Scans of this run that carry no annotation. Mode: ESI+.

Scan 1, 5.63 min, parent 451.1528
165.0313 [15] 231.0785 [9]
275.0684 [7] 321.0294 [7]
331.1301 [100] 338.0259 [13]
339.0332 [17] 369.1798 [9]
377.0905 [34] 387.1931 [52]
394.0894 [10] 395.1004 [92]
433.1533 [50] 451.1591 [46]

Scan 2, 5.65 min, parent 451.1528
331.1305 [3] 365.9933 [2]
375.1956 [2] 387.1856 [30]
389.1396 [2] 392.0983 [2]
393.1634 [5] 394.0837 [13]
395.0720 [100] 407.1856 [3]
407.9365 [2] 419.4172 [3]
433.1733 [39] 434.2060 [2]

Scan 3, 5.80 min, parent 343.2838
119.0823 [32] 196.9229 [17]
231.1184 [53] 240.1844 [75]
243.0535 [100] 253.0492 [18]
283.0417 [24] 287.1004 [16]
298.9574 [35] 308.0170 [17]
311.1528 [24] 313.0465 [16]
325.1470 [100] 326.1674 [19]

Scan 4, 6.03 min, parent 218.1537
112.0199 [5] 125.9245 [10]
140.9820 [16] 156.0493 [11]
162.0672 [14] 172.2192 [18]
172.9993 [8] 174.0784 [30]
175.9830 [10] 176.9457 [7]
200.0743 [45] 201.0638 [100]

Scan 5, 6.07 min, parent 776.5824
184.0241 [11] 279.8918 [6]
327.0161 [6] 493.3479 [11]
591.6173 [100] 606.1798 [6]
652.6327 [6] 678.5208 [7]
709.2987 [9] 716.2448 [17]
717.4080 [10] 745.8660 [12]
758.5460 [21] 759.6561 [13]

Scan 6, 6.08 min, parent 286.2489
97.0050 [4] 99.0808 [1]
111.0207 [2] 124.9999 [2]
135.0207 [1] 160.9763 [2]
171.1494 [3] 177.0674 [100]
224.9666 [1] 250.1557 [1]

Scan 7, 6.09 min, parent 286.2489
104.9969 [5] 176.0991 [10]
211.0108 [5] 222.2629 [6]
226.0811 [6] 230.0178 [10]
240.1152 [19] 243.3011 [9]
245.2034 [8] 250.0852 [5]
254.1489 [32] 259.0108 [5]
268.1090 [100] 269.1811 [60]

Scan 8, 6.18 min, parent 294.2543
142.0340 [3] 154.0461 [23]
162.8481 [1] 195.1742 [6]
212.2001 [4] 221.1372 [3]
224.1146 [100] 234.0309 [4]
262.1768 [2] 276.1395 [9]
277.1957 [10]

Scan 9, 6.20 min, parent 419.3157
127.1386 [49] 148.9632 [10]
275.0348 [100] 293.1288 [36]
316.0557 [5] 358.9450 [5]
360.0632 [5] 361.0939 [5]
375.2007 [6] 376.1353 [5]
383.3558 [5] 384.2863 [7]
401.2192 [13] 402.1678 [10]

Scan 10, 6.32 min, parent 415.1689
178.0540 [48] 310.0565 [8]
312.1075 [15] 327.1978 [9]
329.9420 [4] 341.1153 [3]
354.9457 [13] 357.1145 [6]
370.0689 [100] 371.0635 [10]
380.2387 [3] 397.2780 [24]
398.1527 [8] 406.2695 [5]

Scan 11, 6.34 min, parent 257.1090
159.1299 [12] 197.0857 [29]
201.1744 [13] 211.1754 [14]
213.1400 [19] 216.1168 [11]
221.2828 [13] 225.1886 [31]
227.1114 [9] 229.2021 [29]
236.0816 [9] 239.1144 [100]
240.2956 [24] 241.1100 [23]

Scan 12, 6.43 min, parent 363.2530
99.0619 [26] 148.9685 [19]
247.1413 [100] 265.1170 [16]
275.1524 [5] 276.0762 [3]
287.0695 [3] 303.1818 [5]
305.0167 [3] 319.0848 [7]
327.1270 [3] 331.2325 [4]
345.1726 [23] 346.0095 [6]

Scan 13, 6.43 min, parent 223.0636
91.0545 [1] 105.0336 [51]
117.0694 [1] 121.1012 [2]
134.0265 [2] 145.0648 [5]
164.9580 [3] 196.9668 [1]
205.1011 [3] 205.1595 [3]
207.0322 [45] 209.0114 [27]
210.9899 [2] 223.0637 [100]

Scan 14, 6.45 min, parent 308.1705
104.8979 [3] 115.9275 [3]
149.1247 [3] 164.1048 [3]
168.0772 [3] 183.0066 [2]
196.2173 [3] 226.0821 [4]
233.0224 [4] 238.0795 [100]
238.1550 [10] 266.9886 [14]
290.2094 [4] 291.1036 [3]

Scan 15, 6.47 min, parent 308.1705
99.0979 [10] 117.0831 [15]
179.0896 [9] 226.0756 [13]
233.0251 [45] 238.0174 [100]
245.9674 [14] 248.0565 [19]
250.0836 [17] 260.0783 [8]
267.0630 [12] 280.2510 [9]
290.1692 [65] 291.1874 [27]

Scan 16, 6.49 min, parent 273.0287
147.0668 [2] 159.0924 [5]
161.0040 [100] 169.0855 [2]
179.0743 [15] 189.0092 [3]
195.0279 [2] 213.0553 [2]
215.2007 [2] 227.1105 [2]
243.0707 [2] 245.0893 [5]
255.1698 [12] 256.1630 [2]

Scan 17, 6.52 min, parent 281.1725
104.9871 [8] 177.1542 [5]
182.1328 [17] 207.1905 [7]
221.2010 [10] 222.0630 [5]
222.9498 [8] 235.2360 [5]
237.2010 [5] 245.1694 [13]
249.1273 [11] 253.1387 [6]
263.1515 [100] 264.0891 [8]

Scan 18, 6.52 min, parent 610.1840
149.0450 [15] 167.0559 [2]
221.0842 [30] 239.0947 [11]
266.9979 [4] 281.0512 [13]
285.0096 [28] 299.0614 [18]
344.9771 [5] 355.0701 [100]
400.9852 [12] 415.0368 [10]
418.9948 [7] 489.0497 [2]

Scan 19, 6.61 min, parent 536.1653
147.0654 [5] 149.0447 [70]
167.0553 [11] 221.0838 [14]
223.0633 [12] 225.0430 [5]
239.0940 [5] 281.0507 [85]
299.0614 [100] 326.9662 [7]
341.0174 [10] 344.9763 [27]
359.0276 [16] 415.0364 [49]

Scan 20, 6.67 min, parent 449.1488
290.1451 [3] 331.1061 [2]
375.3781 [2] 377.2244 [2]
389.1670 [4] 393.0544 [100]
393.6723 [3] 404.3913 [2]
407.0934 [3] 413.0779 [2]
417.1043 [3] 431.0984 [20]
432.0882 [5] 440.6617 [3]

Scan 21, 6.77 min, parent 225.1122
105.0153 [7] 109.0835 [9]
123.0364 [11] 125.1645 [5]
135.0750 [5] 147.1112 [7]
151.1964 [10] 153.0756 [64]
155.1323 [6] 169.1505 [6]
179.0227 [12] 189.1209 [24]
207.1133 [100] 208.9833 [56]

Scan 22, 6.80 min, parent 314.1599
147.0816 [8] 184.0800 [8]
205.1249 [11] 206.1248 [18]
209.1865 [7] 213.2402 [9]
225.0514 [76] 239.1392 [7]
243.1430 [8] 250.9952 [7]
252.0448 [8] 282.2269 [8]
296.1713 [65] 297.0778 [100]

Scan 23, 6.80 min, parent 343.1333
98.9845 [7] 105.0336 [100]
121.0289 [7] 143.0113 [10]
175.1116 [14] 181.1339 [7]
199.0733 [6] 230.9679 [6]
240.2321 [29] 243.0988 [12]
247.0769 [8] 287.0685 [15]
325.1223 [11] 343.1349 [29]

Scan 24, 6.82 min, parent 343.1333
105.0317 [10] 221.0771 [35]
223.0571 [4] 231.1942 [10]
240.1615 [13] 243.0631 [34]
245.1461 [4] 273.1186 [4]
283.1466 [9] 284.9560 [7]
287.0705 [10] 299.1148 [9]
325.1234 [100] 326.0639 [11]

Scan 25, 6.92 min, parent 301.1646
113.0337 [6] 191.0342 [6]
224.9508 [10] 227.0776 [21]
240.1232 [76] 241.1278 [21]
245.2057 [10] 255.1643 [22]
256.9778 [18] 259.0919 [15]
269.2353 [9] 273.1492 [13]
283.1972 [100] 284.1801 [9]

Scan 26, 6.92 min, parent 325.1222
91.0545 [5] 100.1121 [12]
105.0336 [100] 163.1488 [2]
180.1747 [9] 205.1002 [3]
208.1693 [45] 223.9771 [2]
226.1799 [45] 233.1652 [4]
247.0747 [2] 265.9889 [2]
308.2583 [10] 325.1236 [5]

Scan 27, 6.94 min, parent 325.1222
104.9941 [100] 163.0319 [4]
205.1119 [15] 208.1957 [22]
210.9434 [5] 221.1282 [5]
226.1928 [4] 265.0775 [5]
279.2875 [4] 289.2676 [4]
293.0909 [3] 297.1458 [9]
307.2053 [43] 308.1869 [73]

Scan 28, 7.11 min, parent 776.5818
327.9869 [7] 517.2009 [17]
557.2457 [12] 559.3361 [7]
591.6356 [100] 606.1627 [10]
611.0422 [7] 619.5807 [13]
647.1250 [7] 668.0498 [11]
678.5773 [11] 689.6466 [17]
758.7164 [34] 759.7965 [21]

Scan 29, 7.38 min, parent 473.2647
396.9962 [13] 399.2685 [14]
411.0214 [14] 413.1357 [24]
414.0529 [21] 415.2456 [30]
417.2600 [35] 429.1923 [15]
437.2222 [12] 443.0312 [17]
455.0889 [100] 456.1483 [36]
461.9337 [13] 464.4742 [20]

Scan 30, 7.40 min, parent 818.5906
426.1367 [9] 633.6312 [91]
644.1855 [9] 717.1987 [8]
729.4633 [19] 731.4901 [17]
756.1914 [10] 759.6110 [12]
774.6145 [17] 782.5472 [16]
783.3920 [100] 784.2917 [10]
800.4817 [18] 809.9110 [9]

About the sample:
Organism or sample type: Homo sapiens
Acquired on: LTQ Orbitrap Velos
Run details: time: 36 h; method: lipidomics LC-MS/MS, positive mode, C18 column, LTQ Orbitrap Velos; strain: Calu-3; treatment: mock infection; extract: MPLEx chloroform/methanol, organic phase (lipids); material: cultured lung cells, lipid extract
Dataset: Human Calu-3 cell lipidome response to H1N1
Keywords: omics, lipidomics, H7N9
